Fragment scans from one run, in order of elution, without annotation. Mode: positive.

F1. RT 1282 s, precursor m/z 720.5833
- ++++ >50%: 184.0207
- +++ 20-50%: 185.0400
- ++ 5-20%: 186.0399; 579.5734
- + <5%: 480.3230

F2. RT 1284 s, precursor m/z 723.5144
- ++++ >50%: 184.0739; 186.0784; 603.5361; 625.5179
- +++ 20-50%: 120.9662; 146.9822; 185.0779; 577.5215; 599.5039
- ++ 5-20%: 133.0865; 187.0812; 680.4750
- + <5%: 96.9259; 247.2373; 324.0077; 327.7290; 497.0828; 551.3136; 552.3379; 608.3956; 626.9763

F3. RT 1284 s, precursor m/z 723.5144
- ++++ >50%: 599.5162; 625.5217
- +++ 20-50%: 664.4410
- ++ 5-20%: 184.0388; 186.0630; 603.5785; 706.5131
- + <5%: 663.5549; 680.5718

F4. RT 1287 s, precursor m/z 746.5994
- ++++ >50%: 184.0074
- +++ 20-50%: 185.0106; 605.5198
- ++ 5-20%: 186.0212

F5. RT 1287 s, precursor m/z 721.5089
- ++++ >50%: 184.0741
- +++ 20-50%: 185.0776; 186.0786
- ++ 5-20%: 187.0815

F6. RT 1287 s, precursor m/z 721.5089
- ++++ >50%: 184.0359; 186.1280; 705.4323
- +++ 20-50%: 185.1087; 663.3306; 679.6100
- ++ 5-20%: 187.1361; 480.4342; 483.4098; 581.6723
- + <5%: 291.2809; 309.3245; 479.5798; 481.5543; 579.4124

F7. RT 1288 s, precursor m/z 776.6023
- ++++ >50%: 184.0516
- +++ 20-50%: 185.0214
- ++ 5-20%: 186.0261; 392.3331
- + <5%: 385.4022; 733.4747

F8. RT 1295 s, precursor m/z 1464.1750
- ++++ >50%: 720.6982; 744.6072
- ++ 5-20%: 720.0334; 734.6061; 758.6295; 927.7290
- + <5%: 903.7430; 1405.2336

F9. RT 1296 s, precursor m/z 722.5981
- ++++ >50%: 184.0738
- +++ 20-50%: 185.0774
- ++ 5-20%: 186.0782

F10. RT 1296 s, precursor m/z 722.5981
- ++++ >50%: 184.0779
- +++ 20-50%: 185.0861
- ++ 5-20%: 186.0973

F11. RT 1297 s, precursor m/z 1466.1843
- ++++ >50%: 720.5370; 746.5908
- +++ 20-50%: 721.5759; 745.6251
- ++ 5-20%: 722.6379; 734.5796; 744.5466; 760.6117; 929.7401; 1407.0579
- + <5%: 759.7062; 903.6714

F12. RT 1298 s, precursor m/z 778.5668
- ++++ >50%: 392.3122; 393.3243
- +++ 20-50%: 386.3316; 387.2872; 390.3418; 394.3081; 760.6414
- ++ 5-20%: 385.2800; 389.3831; 637.5379; 735.4978; 759.9440

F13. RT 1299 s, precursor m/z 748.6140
- ++++ >50%: 184.0565; 705.5222
- +++ 20-50%: 185.0780
- ++ 5-20%: 186.0617; 607.5520
- + <5%: 386.2597; 625.5753

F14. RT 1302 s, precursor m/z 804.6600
- ++++ >50%: 184.0736; 663.5333
- +++ 20-50%: 120.9663; 146.9819; 164.0089; 186.0782; 386.2789; 387.2812; 641.5494
- ++ 5-20%: 93.0705; 185.0782; 187.0823; 308.2742; 385.2739; 418.3125; 621.5291; 681.5452; 745.5261; 761.5111
- + <5%: 95.0863; 121.1020; 123.1175

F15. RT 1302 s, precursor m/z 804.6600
- ++++ >50%: 419.3498; 663.5398; 745.4985; 761.4156
- +++ 20-50%: 386.3197; 418.2972; 420.3013; 619.5452; 746.6099
- ++ 5-20%: 184.0619; 186.0862; 385.2853; 387.2366; 464.4490; 605.6984; 664.5522; 681.5315; 744.4419; 762.5888; 786.6180
- + <5%: 185.2213; 775.0454

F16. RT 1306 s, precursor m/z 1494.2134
- ++++ >50%: 746.5961; 747.6056; 748.5941
- ++ 5-20%: 760.5492; 761.6179; 762.6906; 929.8143; 930.6849; 1435.1952
- + <5%: 931.7155

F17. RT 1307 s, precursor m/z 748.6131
- ++++ >50%: 184.0379
- +++ 20-50%: 185.0194
- ++ 5-20%: 186.0286

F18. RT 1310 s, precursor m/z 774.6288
- ++++ >50%: 184.0337
- ++ 5-20%: 185.0426; 186.0560; 731.5374

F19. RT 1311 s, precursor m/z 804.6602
- ++++ >50%: 390.3116; 415.3294
- ++ 5-20%: 663.5521; 786.6163

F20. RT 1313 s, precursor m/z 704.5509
- ++++ >50%: 340.2937; 341.2967
- +++ 20-50%: 339.2903
- ++ 5-20%: 184.0733; 266.2841; 267.2882; 268.2915; 313.2731; 314.2775; 315.2799; 364.2619; 365.2652; 366.2683
- + <5%: 95.0856

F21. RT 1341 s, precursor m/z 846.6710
- ++++ >50%: 661.6929; 705.6320; 788.6743
- + <5%: 787.7013

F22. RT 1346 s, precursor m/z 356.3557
- ++++ >50%: 314.3635; 339.3869
- ++ 5-20%: 296.3620
- + <5%: 139.1220; 275.0940; 313.7426

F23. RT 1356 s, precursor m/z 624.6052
- ++++ >50%: 548.5487; 566.4178
- +++ 20-50%: 294.9662; 297.0508; 311.3449; 533.5408; 552.7809; 605.6577
- ++ 5-20%: 142.0015; 221.0722; 297.7019; 312.3489; 323.3237; 339.3070; 493.4481; 542.4329; 568.3625; 572.1543; 581.2555; 596.6623; 604.2822; 606.5516

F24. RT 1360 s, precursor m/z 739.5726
- ++++ >50%: 695.5477; 696.5341
- +++ 20-50%: 264.3026; 558.6312; 559.5981
- ++ 5-20%: 265.2742; 400.2957; 560.6649; 576.6247; 577.6180
- + <5%: 164.0059; 236.2341; 414.3251; 561.6833; 615.6266

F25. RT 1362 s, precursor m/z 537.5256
- ++++ >50%: 281.3294
- +++ 20-50%: 225.1328; 263.3187; 297.3421
- ++ 5-20%: 99.1007; 113.1458; 123.1475; 127.0445; 141.1348; 155.1010; 169.1106; 183.1891; 257.3163; 280.2685; 519.8754

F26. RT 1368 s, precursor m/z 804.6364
- ++++ >50%: 184.0739; 804.6371
- ++ 5-20%: 185.0775
- + <5%: 186.0783

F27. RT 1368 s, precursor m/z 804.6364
- ++++ >50%: 804.6467
- ++ 5-20%: 184.0253; 760.5630
- + <5%: 185.0247; 186.0447; 392.2993; 506.2507; 663.6130; 746.5677; 761.5473

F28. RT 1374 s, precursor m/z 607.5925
- ++++ >50%: 495.2674; 551.3289
- ++ 5-20%: 439.2062; 517.5449
- + <5%: 126.0630; 371.9169; 508.1721; 541.4280; 564.1624; 596.6774

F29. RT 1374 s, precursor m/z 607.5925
- ++++ >50%: 551.3262; 572.6287; 590.6114
- +++ 20-50%: 299.2661; 300.2907; 347.3665; 348.4275
- ++ 5-20%: 301.3477; 346.3936; 495.2955; 571.6959; 589.7897; 591.2471

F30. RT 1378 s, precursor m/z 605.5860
- ++++ >50%: 299.2320; 346.2717; 570.5813; 588.5296
- +++ 20-50%: 264.2325; 265.2232; 587.5907
- ++ 5-20%: 341.3362; 569.7547; 574.8074; 575.6882; 586.7490

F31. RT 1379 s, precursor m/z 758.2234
- ++++ >50%: 299.0628; 359.0296
- +++ 20-50%: 149.0454; 167.0560; 221.0851; 225.0437; 239.0958; 281.0520; 341.0187; 355.0711; 415.0381
- ++ 5-20%: 91.0577; 184.0740; 285.0107; 344.9775; 429.0901; 475.0048
- + <5%: 223.0645; 503.1094

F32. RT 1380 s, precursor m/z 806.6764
- ++++ >50%: 392.3401; 415.3647
- ++ 5-20%: 420.4195; 421.4224; 665.6838; 788.6769

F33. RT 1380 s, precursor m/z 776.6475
- ++++ >50%: 184.0740
- +++ 20-50%: 185.0776
- ++ 5-20%: 164.0089; 186.0784; 733.5166
- + <5%: 635.5398

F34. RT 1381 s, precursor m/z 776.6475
- ++++ >50%: 184.0235; 733.5269
- ++ 5-20%: 185.0459; 414.3506; 635.5728
- + <5%: 186.0418; 653.6435

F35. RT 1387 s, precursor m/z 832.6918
- ++++ >50%: 184.0736; 774.5388
- +++ 20-50%: 415.3246
- ++ 5-20%: 169.9828; 173.1394; 182.8819; 207.2322; 211.8318; 212.2058; 267.7211; 292.7985; 319.0275; 320.3330; 353.3764; 359.0388; 367.3141; 376.2715; 384.7412; 470.1269; 603.0914; 659.3849; 707.6038

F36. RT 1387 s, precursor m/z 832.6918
- ++++ >50%: 774.6177; 832.7040
- +++ 20-50%: 418.3320; 691.6770; 731.6733
- ++ 5-20%: 184.1124; 415.4556; 495.3217; 647.7783; 730.7419; 814.6995; 815.6753
- + <5%: 523.4203; 580.1262; 633.5881; 769.5269; 775.5574; 802.2133

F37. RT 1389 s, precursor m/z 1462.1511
- ++++ >50%: 869.5747; 1400.2744
- +++ 20-50%: 849.6229; 1320.9059; 1408.9520
- ++ 5-20%: 675.5349; 1008.9989; 1445.2373

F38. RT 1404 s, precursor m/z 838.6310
- ++++ >50%: 146.9824; 654.6094; 655.5602
- +++ 20-50%: 633.5837; 778.6021; 779.5576
- ++ 5-20%: 653.6060; 838.6320
- + <5%: 652.6033

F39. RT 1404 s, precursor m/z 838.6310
- ++++ >50%: 778.9743; 779.9487
- ++ 5-20%: 655.6613; 777.8646

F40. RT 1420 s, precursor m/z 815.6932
- ++++ >50%: 184.0331
- +++ 20-50%: 185.0317
- ++ 5-20%: 186.0937; 796.7806; 797.6852

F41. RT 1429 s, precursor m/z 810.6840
- ++++ >50%: 146.9822; 627.6050
- +++ 20-50%: 120.9665; 164.0088; 184.0738; 262.2536; 605.5438; 626.5860; 647.5978; 669.5786; 751.5765; 810.6773
- ++ 5-20%: 133.0860; 207.9987; 247.2066; 264.2687; 280.2646; 291.2325; 417.3387; 418.3393; 419.3432; 750.5760

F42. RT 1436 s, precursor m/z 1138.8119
- ++++ >50%: 1120.9615
- +++ 20-50%: 634.7675; 824.7463; 1053.9269
- ++ 5-20%: 460.2530; 633.9932; 741.5115; 790.7908; 822.9022; 823.9204; 826.5067; 832.7483; 836.6044; 888.6793; 958.7098; 994.5189; 1023.1307; 1056.8003; 1070.9430; 1078.7957; 1079.7706; 1119.9116

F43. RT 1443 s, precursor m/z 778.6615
- ++++ >50%: 183.9998
- +++ 20-50%: 184.9832
- ++ 5-20%: 186.0054

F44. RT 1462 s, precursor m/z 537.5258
- ++++ >50%: 281.2220; 297.2636
- +++ 20-50%: 127.1520; 141.0684; 155.1315; 169.1897; 225.1700; 239.2659; 263.2730
- ++ 5-20%: 99.0583; 113.1274; 123.1482; 137.1415; 151.1707; 257.2280
- + <5%: 125.0993; 165.1527; 279.9254; 309.3358

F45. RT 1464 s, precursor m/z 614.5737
- ++++ >50%: 184.0737; 264.2705
- +++ 20-50%: 104.0061; 242.8408; 310.3206; 324.0066; 378.2262; 421.7477; 421.8318; 444.9817; 499.4108; 511.6588; 512.3647; 533.2089; 567.0710; 584.3522; 603.7901

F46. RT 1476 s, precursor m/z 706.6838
- ++++ >50%: 580.4899; 630.6836; 648.5836
- +++ 20-50%: 184.1346
- ++ 5-20%: 356.3460; 357.3405; 407.3356; 526.4698; 531.4314; 552.4252; 565.4602; 579.6235; 589.5914; 601.6373; 631.6555; 647.0131; 675.7050; 689.1314; 689.7583
- + <5%: 453.4296; 461.8483

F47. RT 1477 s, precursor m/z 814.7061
- ++++ >50%: 184.0738
- +++ 20-50%: 264.2694; 265.2730
- ++ 5-20%: 266.2759
- + <5%: 487.1475

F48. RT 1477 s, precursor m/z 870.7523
- ++++ >50%: 794.6014
- +++ 20-50%: 812.6371
- ++ 5-20%: 183.9684; 632.6305; 650.5027; 811.6636

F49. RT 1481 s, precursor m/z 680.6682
- ++++ >50%: 604.6818; 622.6697; 662.5499; 663.5313
- +++ 20-50%: 644.6664
- ++ 5-20%: 310.3545; 311.3643; 330.3370; 354.3943; 357.2880; 370.3981; 383.2476; 405.1005; 436.3802; 450.2924; 586.8778; 598.1732; 607.6221; 619.5154; 624.5437; 625.1762; 633.8827

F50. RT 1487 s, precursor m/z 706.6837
- ++++ >50%: 184.0739
- ++ 5-20%: 356.3553; 411.9536; 580.3752
- + <5%: 95.0602; 106.0499; 109.9541; 225.0515; 244.9588; 265.2064; 290.8362; 327.1803; 446.2387; 581.1078; 607.9050

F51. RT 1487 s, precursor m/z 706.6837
- ++++ >50%: 580.5140; 630.5221; 675.6999; 688.5975
- +++ 20-50%: 184.1415; 565.7161; 648.8693
- ++ 5-20%: 303.2772; 356.2514; 367.3206; 386.2976; 404.3871; 409.7195; 555.4268; 579.6282; 602.6520; 646.5022; 648.1669; 670.6599; 674.5417; 689.7299; 696.6068

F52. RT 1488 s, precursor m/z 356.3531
- ++++ >50%: 338.3075
- ++ 5-20%: 77.0321; 146.8413; 299.3072; 300.2341; 312.2901; 328.4045
- + <5%: 282.2631

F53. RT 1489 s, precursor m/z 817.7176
- ++++ >50%: 183.9872
- ++ 5-20%: 185.1016; 676.7055; 693.6352; 799.7222
- + <5%: 561.4642; 589.5819; 798.7358

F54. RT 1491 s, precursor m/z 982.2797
- ++++ >50%: 149.0455; 167.0561; 221.0851; 225.0436; 239.0963; 299.0630; 301.0595; 355.0724; 359.0285; 360.0299
- +++ 20-50%: 241.0928; 281.0519; 285.0102; 314.3598; 334.2443; 341.0190; 356.0756; 361.0299; 446.9333; 665.7783; 704.2570; 931.2425

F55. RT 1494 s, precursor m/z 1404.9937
- ++++ >50%: 640.3803; 832.7238; 844.4886; 858.6497; 1387.1683
- +++ 20-50%: 297.0913; 783.5271; 826.6217; 857.5221; 902.6897; 1123.1201; 1148.5944; 1174.7952; 1346.0480; 1376.3237
- ++ 5-20%: 804.4164; 821.7925; 843.5243; 1150.8660; 1161.8730; 1323.5405; 1358.2073

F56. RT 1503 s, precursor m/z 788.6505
- ++++ >50%: 184.0741
- ++ 5-20%: 339.2906; 340.2940; 395.3527; 396.3564; 397.3599; 647.6370

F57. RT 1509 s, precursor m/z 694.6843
- ++++ >50%: 676.6819
- +++ 20-50%: 358.3812; 561.4406; 638.4095; 677.5278
- ++ 5-20%: 309.3370; 340.4110; 365.3427; 397.2315; 434.2984; 459.3465; 501.5043; 579.6597; 590.7479; 597.9527; 609.4179; 612.1784; 620.5704; 632.6877; 636.7209; 659.6816; 664.6953

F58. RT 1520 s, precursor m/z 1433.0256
- ++++ >50%: 575.5303; 840.2164; 858.5909; 871.6538
- +++ 20-50%: 562.5925; 576.8397; 589.8337; 613.5065; 702.9894; 773.4884; 819.7809; 827.2809; 844.5417; 857.9729; 867.4120; 868.4681; 872.5044; 874.6130; 879.4540; 1150.8319; 1403.8712; 1415.2246

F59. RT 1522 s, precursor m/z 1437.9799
- ++++ >50%: 274.9700
- +++ 20-50%: 575.5048; 589.5202
- ++ 5-20%: 256.9600; 265.2539; 561.4894; 603.5354
- + <5%: 95.0861; 109.1018; 121.1016; 135.1176

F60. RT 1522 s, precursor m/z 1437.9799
- ++++ >50%: 849.4136; 863.4271
- +++ 20-50%: 575.4559; 589.4928; 835.4087; 877.4423
- ++ 5-20%: 561.4807; 603.4694; 875.5582
- + <5%: 837.5847

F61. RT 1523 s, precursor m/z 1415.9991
- ++++ >50%: 579.5784; 821.5352; 849.2970; 850.6067; 851.4021; 852.5851; 877.4274; 1253.6921; 1357.8021
- +++ 20-50%: 565.0211; 823.2097; 854.6737; 867.0110; 868.6560; 875.6537; 878.5597; 1133.6343; 1151.9318; 1328.3477; 1330.8833; 1372.2021; 1398.1902

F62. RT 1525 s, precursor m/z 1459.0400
- ++++ >50%: 837.4591; 839.5552; 850.4266; 853.6167; 858.5598; 870.5708; 878.2095; 880.5154; 883.5231; 884.5297; 885.6411; 886.5933; 894.7418; 897.5541; 906.6947; 1174.8657; 1400.7645
- +++ 20-50%: 849.7815; 869.5687; 881.6265; 1191.0632; 1377.1251

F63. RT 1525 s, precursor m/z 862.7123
- ++++ >50%: 862.7161
- ++ 5-20%: 184.0741
- + <5%: 95.8557; 95.8618; 95.9672; 185.0776

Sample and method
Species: Homo sapiens
MS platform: LTQ Orbitrap Velos
Preparation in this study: Bligh-Dyer chloroform/methanol/water extraction with internal standards; reverse-phase CSH C18 LC-MS/MS on Velos Orbitrap, positive mode, 34 min gradient.
Time: 48 h
Material: cells
Treatment: viral protein orf9c plasmid
Strain: HEK293T
Project: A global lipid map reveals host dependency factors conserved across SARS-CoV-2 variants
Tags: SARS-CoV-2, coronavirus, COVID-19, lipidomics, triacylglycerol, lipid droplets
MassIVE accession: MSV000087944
